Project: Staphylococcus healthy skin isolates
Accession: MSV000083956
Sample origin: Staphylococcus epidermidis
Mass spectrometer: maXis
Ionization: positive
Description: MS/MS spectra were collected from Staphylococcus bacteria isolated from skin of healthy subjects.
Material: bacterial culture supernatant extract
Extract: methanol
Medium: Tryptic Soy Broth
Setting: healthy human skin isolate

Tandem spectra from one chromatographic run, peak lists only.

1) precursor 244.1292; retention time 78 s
large (above 30% of base peak): 181.1026; 229.1250; 244.1288 | medium (5-30%): 86.0957; 118.0341; 121.0847; 130.0852; 141.0992; 147.0746; 158.0836; 162.1085; 175.1067; 197.0723; 219.1379

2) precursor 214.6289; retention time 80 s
large (above 30% of base peak): 84.0442; 130.0502 | medium (5-30%): 101.0709; 111.0432; 123.0765; 125.0682; 157.1302; 181.0931; 185.1573; 197.1297; 207.1163; 210.9755; 213.0927; 213.1258

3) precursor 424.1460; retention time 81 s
large (above 30% of base peak): 102.0542; 130.0495; 147.0781; 241.0825; 244.1288; 276.1391 | medium (5-30%): 84.0443; 120.0797; 129.0666; 165.1028; 197.1323; 229.1169; 259.1089; 345.1438

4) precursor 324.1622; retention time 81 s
large (above 30% of base peak): 183.1479; 229.1521; 245.1755; 255.1080; 272.1360; 273.1350 | medium (5-30%): 102.0573; 157.0802; 163.1102; 173.1274; 234.0720; 293.1617; 301.1544; 322.1383

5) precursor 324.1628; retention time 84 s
large (above 30% of base peak): 110.0725; 183.1476; 195.0723; 200.1547; 227.1135; 229.1536; 272.1348; 301.1644 | medium (5-30%): 166.0475; 166.0981; 213.0752; 214.1191; 235.1029; 273.1417

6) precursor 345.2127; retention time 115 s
large (above 30% of base peak): 175.1106; 232.1278; 270.1771; 345.2121 | medium (5-30%): 86.0990; 110.0607; 120.0675; 129.1028; 171.1106; 183.1125; 227.1719; 229.1195; 231.0950; 244.1643

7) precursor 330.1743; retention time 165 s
large (above 30% of base peak): 217.1305; 245.1154 | medium (5-30%): 116.0693; 120.0800; 132.0973; 143.1189; 148.0613; 169.0977; 171.1157; 185.1610; 227.1015; 245.1712; 246.1118; 268.1704

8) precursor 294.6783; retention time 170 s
large (above 30% of base peak): 116.0722; 183.1486; 235.1537; 263.1456 | medium (5-30%): 95.0668; 118.0832; 122.0722; 175.0697; 223.1586; 234.1205; 236.1628; 251.1496; 264.1516; 265.1572

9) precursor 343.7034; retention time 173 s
large (above 30% of base peak): 229.1527 | medium (5-30%): 116.0733; 142.1195; 169.1075; 186.1323; 197.1037; 213.0842; 214.1301; 225.0996; 230.1577; 243.1328; 253.0921; 311.1833 | small (below 5%): 235.0758

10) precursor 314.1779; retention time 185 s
large (above 30% of base peak): 217.1324; 245.1273 | medium (5-30%): 86.0953; 116.0677; 120.0832; 132.0993; 155.0807; 195.1183; 218.1349; 229.1587; 246.1252; 252.1246; 302.1507; 314.1813

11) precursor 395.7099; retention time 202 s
large (above 30% of base peak): 136.0777; 169.1387; 217.1307; 229.1536; 233.1315; 245.1275; 261.1262 | medium (5-30%): 120.0751; 215.1419; 223.1449; 228.1053; 257.1331; 318.1497; 383.2325

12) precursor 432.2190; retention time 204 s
large (above 30% of base peak): 120.0808; 223.1064 | medium (5-30%): 76.0420; 116.0720; 121.0828; 169.0989; 183.1521; 199.1060; 217.1343; 224.1176; 227.1017; 229.1571; 316.1654; 326.1742

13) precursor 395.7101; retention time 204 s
large (above 30% of base peak): 229.1541 | medium (5-30%): 116.0702; 136.0757; 166.0605; 181.0758; 197.1348; 215.1342; 217.1348; 230.1575; 237.1324; 244.1272; 251.1546; 261.1292; 350.2236

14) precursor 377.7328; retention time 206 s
large (above 30% of base peak): 229.1541 | medium (5-30%): 116.0721; 195.1467; 197.1022; 217.1323; 225.1725; 230.1597; 263.1418; 265.1624; 282.1866; 283.1932; 290.1372 | small (below 5%): 312.1858; 376.2184

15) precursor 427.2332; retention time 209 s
large (above 30% of base peak): 427.2325 | medium (5-30%): 116.0690; 130.0655; 215.1373; 223.0919; 226.1509; 229.1622; 244.1259; 251.1574; 263.1405; 296.1376; 298.1146; 310.1611; 314.1474

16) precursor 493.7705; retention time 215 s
large (above 30% of base peak): 116.0705; 229.1537 | medium (5-30%): 136.0772; 171.1479; 183.1512; 199.1424; 217.1284; 235.1390; 245.1266; 263.1361; 286.1717; 337.2248; 365.2186; 383.2257

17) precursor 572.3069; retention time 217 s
large (above 30% of base peak): 229.1530; 230.1123 | medium (5-30%): 116.0676; 183.1466; 197.0915; 199.1433; 213.1221; 215.1386; 230.1548; 231.1118; 244.1272; 344.1581; 345.1691; 572.3122

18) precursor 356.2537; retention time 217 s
large (above 30% of base peak): 154.1580; 211.1761; 243.1687; 356.2537 | medium (5-30%): 139.0838; 154.1350; 175.0923; 213.1243; 229.1629; 239.1736; 241.0769; 245.1258; 314.1442; 326.0781

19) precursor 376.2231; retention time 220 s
large (above 30% of base peak): 263.1272; 376.2275 | medium (5-30%): 129.0520; 130.0490; 132.1017; 146.1019; 158.0528; 174.1125; 199.0797; 229.1567; 282.1879; 297.1779; 330.2061; 360.0641

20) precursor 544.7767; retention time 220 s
large (above 30% of base peak): 116.0707; 211.1072; 229.1552 | medium (5-30%): 183.1446; 217.1382; 230.1548; 233.1303; 263.1395; 326.2068; 327.1955; 376.1641; 376.1887; 436.1938; 454.1967

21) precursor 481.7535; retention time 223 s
large (above 30% of base peak): 116.0677; 118.0861; 120.0793; 167.1091; 169.1283; 192.0289; 199.1135; 215.1387; 223.1012; 229.1499; 244.1357; 263.1410 | medium (5-30%): 183.1194; 395.2297

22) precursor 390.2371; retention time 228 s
large (above 30% of base peak): 172.1250; 188.1431; 229.1514; 231.1396; 245.1615; 273.1563; 277.1530; 278.1575 | medium (5-30%): 116.0649; 166.0724; 175.0882; 189.1430; 244.1280; 309.1313

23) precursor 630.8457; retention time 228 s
large (above 30% of base peak): 229.1541; 230.1616 | medium (5-30%): 116.0701; 183.1518; 187.1083; 199.1082; 211.1422; 215.1040; 227.1025; 230.1159; 326.2118; 330.1838; 344.1850; 360.1889

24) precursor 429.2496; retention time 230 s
large (above 30% of base peak): 116.0706; 209.1629; 215.1374; 229.1488; 249.1587; 297.1059; 335.1458; 411.2233 | medium (5-30%): 169.0799; 263.1528; 299.1097; 314.2035; 322.2104; 348.1346

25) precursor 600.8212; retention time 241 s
large (above 30% of base peak): 116.0725; 229.1560; 411.2233 | medium (5-30%): 183.1441; 230.1574; 245.1103; 249.1398; 343.0666; 361.2080; 383.2409; 412.2270; 439.2872; 567.3841; 578.3448

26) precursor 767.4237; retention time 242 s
large (above 30% of base peak): 199.1089; 229.1528; 344.1828; 381.2138; 583.3276; 607.3442 | medium (5-30%): 169.1377; 245.1245; 342.1815; 345.1847; 409.2071; 410.2104; 481.3024; 508.2727

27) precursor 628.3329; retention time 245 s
large (above 30% of base peak): 230.1139 | medium (5-30%): 183.1494; 211.1416; 229.1541; 230.1566; 255.1157; 279.1464; 283.1067; 289.1557; 337.2222; 380.1577; 383.2289; 493.2368; 610.3281

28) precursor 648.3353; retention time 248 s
large (above 30% of base peak): 229.1535; 230.1215; 295.1150 | medium (5-30%): 230.1620; 244.1312; 251.1230; 261.1627; 293.1256; 344.1823; 420.1898; 496.2484; 505.2355; 551.2638; 551.2922

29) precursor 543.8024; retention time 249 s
large (above 30% of base peak): 116.0727; 207.1120; 229.1478; 233.1409; 244.1320; 268.1059; 326.2265; 358.1830 | medium (5-30%): 110.0707; 201.1251; 245.1142; 332.1186; 365.1631; 473.2754

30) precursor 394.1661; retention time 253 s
large (above 30% of base peak): 394.1625 | medium (5-30%): 110.0481; 116.0749; 155.1176; 156.0540; 172.1116; 200.0711; 221.0615; 223.1519; 259.1331; 298.1060; 359.1569; 363.1645; 374.2503
